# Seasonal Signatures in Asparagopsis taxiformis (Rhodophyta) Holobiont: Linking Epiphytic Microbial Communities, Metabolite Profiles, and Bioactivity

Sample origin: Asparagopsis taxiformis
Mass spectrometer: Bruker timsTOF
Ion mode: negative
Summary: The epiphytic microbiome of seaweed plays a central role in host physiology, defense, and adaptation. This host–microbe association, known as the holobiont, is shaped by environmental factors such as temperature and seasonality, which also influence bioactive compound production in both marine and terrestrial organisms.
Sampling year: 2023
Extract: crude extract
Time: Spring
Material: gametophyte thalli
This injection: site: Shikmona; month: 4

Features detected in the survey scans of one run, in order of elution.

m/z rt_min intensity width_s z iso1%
358.7157 1.96 2.1e3 41 - -
332.7193 2.00 1.7e3 24 - -
356.8441 2.00 1.4e3 15 - -
400.7078 2.01 2.8e3 35 - -
294.7439 2.01 1.7e3 42 - -
274.7936 2.03 1.6e3 35 - -
118.9540 2.05 1.6e3 23 - -
223.8704 2.07 2.4e3 47 - -
218.9203 2.07 2.2e3 25 - -
216.9234 2.07 2.1e3 33 - -
306.7842 2.07 1.9e3 42 - -
166.9307 2.07 1.6e3 13 - -
346.7384 2.10 2.7e3 41 - -
398.6540 2.10 1.2e3 8 - -
138.8753 2.13 1.7e3 49 - -
348.7367 2.17 2.9e3 36 - -
228.9314 2.24 1.3e3 9 - -
156.9432 2.24 1.2e3 8 - -
284.8400 2.27 1.3e3 35 - -
136.8777 2.36 1.2e3 6 - -
130.8908 2.37 1.3e3 7 - -
156.9433 2.43 1.2e3 9 - -
282.8434 2.48 1.8e3 129 - -
284.8399 2.58 1.5e3 29 - -
208.8594 2.65 1.2e3 19 - -
174.8810 2.72 1.3e3 13 - -
294.9035 2.73 1.2e3 15 - -
358.8425 2.92 2.1e3 49 - -
334.8966 2.92 1.3e3 7 - -
184.9238 3.01 1.9e3 46 - -
186.9205 3.01 1.2e3 12 - -
356.8442 3.03 4.1e3 47 - -
354.8464 3.04 2.4e3 41 - -
156.9433 3.18 1.6e3 46 - -
136.8775 3.33 1.4e3 10 - -
254.7496 3.39 1.6e3 41 - -
288.8873 3.42 1.5e3 35 - -
246.9297 3.54 1.2e3 14 - -
394.8512 3.56 2.2e3 153 - -
222.9151 3.59 3.4e3 169 - -
172.8832 3.66 1.2e3 8 - -
228.8736 3.74 2.9e3 21 - -
232.8681 3.74 1.3e3 10 - -
252.8100 3.76 2.5e3 37 - -
140.9785 3.78 1.4e3 9 - -
156.9436 3.79 1.4e3 29 - -
255.2333 3.83 1.4e3 48 - -
276.8002 3.87 1.5e3 27 - -
212.8866 3.89 2.1e3 21 - -
210.8888 3.92 2.0e3 22 - -
193.8822 3.94 1.8e3 16 - -
328.8796 3.98 2.4e3 174 - -
434.8431 3.98 1.1e3 5 - -
246.9280 3.99 2.1e3 23 - -
204.9136 4.16 1.2e3 14 - -
334.8153 4.18 1.7e3 8 - -
138.8753 4.22 2.5e3 190 - -
276.7999 4.27 1.4e3 23 - -
156.9433 4.27 1.2e3 23 - -
420.1874 4.29 3.0e3 8 - -
176.9097 4.31 3.6e3 15 - -
136.8776 4.31 2.3e3 183 - -
286.8287 4.31 1.3e3 9 - -
244.8174 4.33 2.8e3 15 - -
174.9125 4.35 3.8e3 12 - -
284.8321 4.35 1.7e3 20 - -
378.7645 4.39 1.7e3 6 - -
276.9371 4.39 1.7e3 11 - -
380.7626 4.41 1.8e3 9 - -
612.7580 4.43 1.6e3 11 - -
235.0824 4.44 3.1e3 16 - -
279.0725 4.44 2.9e3 19 - -
120.9095 4.46 1.8e3 150 - -
466.7635 4.48 1.3e3 5 - -
178.8443 4.52 3.2e3 141 - -
214.8355 4.56 1.2e3 17 - -
118.9116 4.60 1.8e3 107 - -
182.8856 4.62 2.2e3 70 - -
184.8831 4.64 3.6e3 45 - -
328.7824 4.64 2.4e3 18 - -
342.7982 4.64 1.6e3 11 - -
220.8602 4.64 1.4e3 6 - -
230.8315 4.64 1.4e3 13 - -
228.8331 4.67 3.4e3 54 - -
330.7798 4.67 2.1e3 15 - -
344.7948 4.67 1.8e3 9 - -
144.9650 4.71 1.8e3 20 - -
142.9172 4.76 1.8e3 106 - -
140.9192 4.76 1.5e3 85 - -
255.2334 4.76 1.3e3 30 - -
196.8429 4.78 2.8e3 40 - -
179.0350 4.78 2.3e3 9 - -
392.7625 4.82 3.8e3 7 - -
432.7565 4.82 3.3e3 7 - -
390.7649 4.82 3.2e3 8 - -
204.9133 4.82 1.2e3 13 - -
438.7506 4.84 3.0e3 6 - -
162.8817 4.86 2.6e3 50 - -
198.8398 4.88 1.8e3 42 - -
182.9888 4.90 1.3e3 52 - -
180.8422 4.93 2.9e3 126 - -
192.9465 4.97 3.5e3 13 - -
194.9435 4.97 2.4e3 11 - -
292.7952 4.99 3.5e3 7 - -
456.6252 4.99 2.1e3 6 - -
374.7279 4.99 1.9e3 27 - -
290.7976 4.99 1.6e3 7 - -
328.7641 5.07 2.3e3 76 - -
372.7309 5.07 1.9e3 20 - -
388.7438 5.09 1.5e3 25 - -
402.8327 5.11 4.2e3 7 - -
154.1237 5.11 3.9e3 7 - -
230.8714 5.11 1.3e3 9 - -
302.7889 5.13 1.9e3 7 - -
332.7590 5.13 1.7e3 63 - -
284.7416 5.15 1.8e3 24 - -
230.8309 5.15 1.7e3 22 - -
363.1559 5.17 2.8e3 10 - -
324.8539 5.17 2.5e3 4 - -
299.0445 5.17 1.8e3 21 - -
346.7377 5.21 3.2e3 14 - -
124.9244 5.23 4.1e3 7 - -
126.9220 5.23 3.8e3 7 - -
248.7557 5.23 2.7e3 32 - -
448.7701 5.23 2.5e3 6 - -
254.7496 5.23 2.3e3 23 - -
158.9488 5.23 1.8e3 4 - -
450.7674 5.23 1.6e3 4 - -
550.5827 5.24 2.1e3 5 - -
144.9649 5.24 1.5e3 29 - -
168.9464 5.24 1.4e3 7 - -
196.0615 5.24 1.3e3 9 - -
220.8735 5.26 4.0e3 10 - -
348.7360 5.26 3.0e3 13 - -
241.0755 5.26 1.8e3 24 - -
214.8351 5.26 1.6e3 47 - -
344.7389 5.26 1.6e3 9 - -
224.8683 5.28 2.6e3 10 - -
162.9011 5.30 1.8e3 22 - -
288.7377 5.30 1.7e3 19 - -
436.6262 5.31 3.8e3 7 - -
432.6307 5.31 3.5e3 6 - -
196.8015 5.31 2.6e3 8 - -
460.6713 5.31 2.2e3 4 - -
331.1303 5.31 2.0e3 17 - -
330.7619 5.33 3.6e3 57 - -
482.6140 5.33 2.3e3 4 - -
402.6381 5.33 2.2e3 5 - -
192.8063 5.33 1.9e3 4 - -
261.0597 5.35 2.6e3 30 - -
403.1150 5.35 1.8e3 7 - -
201.0254 5.35 1.3e3 8 - -
164.8992 5.37 1.5e3 31 - -
221.0672 5.39 2.6e3 31 - -
266.8213 5.39 2.0e3 8 - -
446.6465 5.41 4.1e3 6 - -
301.0520 5.41 1.4e3 16 - -
440.1818 5.44 3.1e3 6 - -
498.1264 5.44 2.7e3 5 - -
500.1247 5.44 2.6e3 6 - -
478.7458 5.44 2.2e3 8 - -
220.1473 5.49 3.5e3 6 - -
360.7867 5.49 2.6e3 10 - -
355.1508 5.49 2.2e3 5 - -
308.7727 5.49 1.6e3 5 - -
312.7685 5.51 3.7e3 8 - -
362.7833 5.51 3.2e3 10 - -
364.7809 5.51 2.7e3 5 - -
530.6605 5.53 2.6e3 5 - -
492.5950 5.57 2.1e3 5 - -
494.5924 5.57 1.6e3 4 - -
498.6861 5.61 3.8e3 7 - -
502.6824 5.61 3.4e3 7 - -
221.0853 5.63 2.3e3 8 - -
654.5088 5.63 1.9e3 4 - -
530.6764 5.63 1.8e3 5 - -
162.9012 5.63 1.3e3 19 - -
450.7818 5.64 3.5e3 7 - -
223.1008 5.64 1.8e3 5 - -
452.7795 5.66 3.6e3 7 - -
450.6831 5.66 1.8e3 4 - -
452.6811 5.66 1.7e3 4 - -
391.1512 5.68 2.0e3 6 - -
288.8845 5.68 1.2e3 4 - -
540.6793 5.71 1.7e3 5 - -
161.1006 5.71 1.6e3 24 - -
496.6319 5.71 1.4e3 4 - -
100.9858 5.73 1.8e3 108 - -
252.0881 5.73 1.7e3 9 - -
538.6823 5.73 1.5e3 4 - -
444.6404 5.75 2.9e3 7 - -
446.6375 5.75 2.4e3 4 - -
442.6419 5.75 1.9e3 5 - -
446.8312 5.78 2.6e3 6 - -
448.8287 5.78 1.9e3 4 - -
474.8265 5.78 1.5e3 4 - -
530.6770 5.80 3.6e3 6 - -
538.5827 5.80 3.5e3 7 - -
542.5785 5.80 3.2e3 7 - -
312.9145 5.80 2.4e3 82 - -
